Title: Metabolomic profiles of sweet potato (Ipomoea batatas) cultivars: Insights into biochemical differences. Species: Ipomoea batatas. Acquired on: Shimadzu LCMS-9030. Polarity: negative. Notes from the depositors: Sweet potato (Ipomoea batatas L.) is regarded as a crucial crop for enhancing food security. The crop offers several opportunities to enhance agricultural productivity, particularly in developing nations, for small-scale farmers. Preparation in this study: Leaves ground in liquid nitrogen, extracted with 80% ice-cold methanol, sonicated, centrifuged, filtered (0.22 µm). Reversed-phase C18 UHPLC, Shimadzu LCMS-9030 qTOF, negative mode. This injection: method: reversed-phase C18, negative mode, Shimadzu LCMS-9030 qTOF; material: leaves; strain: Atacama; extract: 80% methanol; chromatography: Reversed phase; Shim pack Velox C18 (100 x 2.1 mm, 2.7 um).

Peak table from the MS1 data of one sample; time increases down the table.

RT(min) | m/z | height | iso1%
4.97 | 567.223 | 1.3e3 | -
4.97 | 341.234 | 1.3e3 | -
4.97 | 509.238 | 1.2e3 | -
4.98 | 583.217 | 3.0e3 | 33
4.98 | 971.488 | 1.1e3 | 58
4.99 | 553.228 | 3.2e3 | 37
4.99 | 417.193 | 3.0e3 | -
4.99 | 194.082 | 1.4e3 | -
5.00 | 621.216 | 1.7e3 | -
5.01 | 727.242 | 1.9e3 | -
5.02 | 477.226 | 1.3e3 | -
5.02 | 728.245 | 1.1e3 | -
5.06 | 691.356 | 1.5e3 | 52
5.06 | 727.333 | 2.0e3 | 44
5.07 | 738.365 | 1.9e3 | -
5.07 | 446.248 | 1.4e3 | -
5.07 | 494.225 | 1.3e3 | 49
5.08 | 435.216 | 1.9e3 | -
5.10 | 573.329 | 1.8e3 | 28
5.13 | 609.267 | 1.1e3 | -
5.14 | 647.272 | 3.9e3 | -
5.15 | 594.269 | 1.8e3 | -
5.15 | 648.276 | 1.6e3 | -
5.15 | 603.282 | 1.9e3 | -
5.16 | 737.362 | 4.2e3 | -
5.16 | 593.265 | 4.4e3 | -
5.16 | 309.207 | 1.8e3 | 27
5.21 | 253.103 | 2.6e3 | -
5.22 | 611.308 | 1.1e3 | -
5.23 | 593.132 | 2.4e3 | -
5.23 | 522.280 | 1.7e3 | -
5.25 | 903.446 | 1.3e3 | 59
5.25 | 594.135 | 1.1e3 | -
5.26 | 523.292 | 3.7e3 | 39
5.28 | 285.120 | 1.2e3 | -
5.28 | 563.264 | 1.1e3 | -
5.28 | 567.278 | 2.5e3 | 37
5.29 | 549.105 | 2.1e3 | 32
5.29 | 561.272 | 1.6e3 | -
5.30 | 654.446 | 1.3e3 | -
5.31 | 576.312 | 2.5e3 | 34
5.32 | 653.443 | 3.0e3 | -
5.32 | 655.441 | 1.3e3 | -
5.33 | 447.135 | 2.1e3 | -
5.37 | 286.239 | 3.6e3 | 19
5.38 | 529.303 | 1.7e3 | -
5.38 | 219.051 | 1.3e3 | -
5.39 | 427.274 | 1.2e3 | -
5.40 | 573.291 | 1.2e3 | -
5.45 | 479.265 | 1.6e3 | -
5.46 | 469.222 | 1.4e3 | -
5.47 | 451.234 | 1.9e3 | 34
5.50 | 595.279 | 1.1e3 | -
5.50 | 471.237 | 1.3e3 | -
5.53 | 505.281 | 2.1e3 | -
5.53 | 573.281 | 1.0e3 | -
5.53 | 561.292 | 1.1e3 | -
5.58 | 461.232 | 3.3e3 | 34
5.60 | 693.336 | 1.9e3 | 38
5.62 | 269.132 | 1.7e3 | -
5.66 | 353.179 | 1.2e3 | -
5.67 | 629.227 | 3.4e3 | -
5.68 | 517.127 | 1.1e3 | -
5.69 | 233.155 | 2.2e3 | -
5.69 | 630.230 | 1.4e3 | -
5.69 | 311.223 | 1.2e3 | -
5.70 | 717.293 | 1.4e3 | -
5.74 | 549.238 | 1.2e3 | -
5.77 | 431.245 | 3.9e3 | 35
5.77 | 277.145 | 1.8e3 | -
5.80 | 433.260 | 2.2e3 | 42
5.87 | 521.253 | 1.1e3 | -
5.88 | 463.247 | 2.3e3 | -
5.90 | 697.321 | 1.3e3 | -
5.91 | 315.254 | 1.5e3 | -
5.92 | 707.351 | 4.3e3 | 42
5.94 | 355.195 | 1.2e3 | -
5.95 | 695.351 | 3.2e3 | 33
5.99 | 674.219 | 1.4e3 | -
6.00 | 673.217 | 2.7e3 | -
6.00 | 675.219 | 1.1e3 | -
6.01 | 741.148 | 1.6e3 | -
6.02 | 531.282 | 1.8e3 | -
6.03 | 720.355 | 1.9e3 | -
6.03 | 361.200 | 1.7e3 | -
6.04 | 697.323 | 1.1e3 | -
6.04 | 707.352 | 4.0e3 | -
6.04 | 709.323 | 1.4e3 | -
6.05 | 529.256 | 4.4e3 | 33
6.05 | 884.423 | 1.3e3 | -
6.05 | 497.234 | 1.5e3 | -
6.07 | 564.258 | 1.4e3 | -
6.07 | 531.257 | 2.2e3 | -
6.08 | 883.420 | 2.6e3 | -
6.08 | 499.247 | 2.0e3 | 32
6.08 | 501.230 | 1.6e3 | -
6.08 | 298.807 | 1.2e3 | -
6.09 | 112.985 | 2.0e3 | -
6.09 | 579.259 | 1.1e3 | -
6.10 | 591.259 | 3.1e3 | -
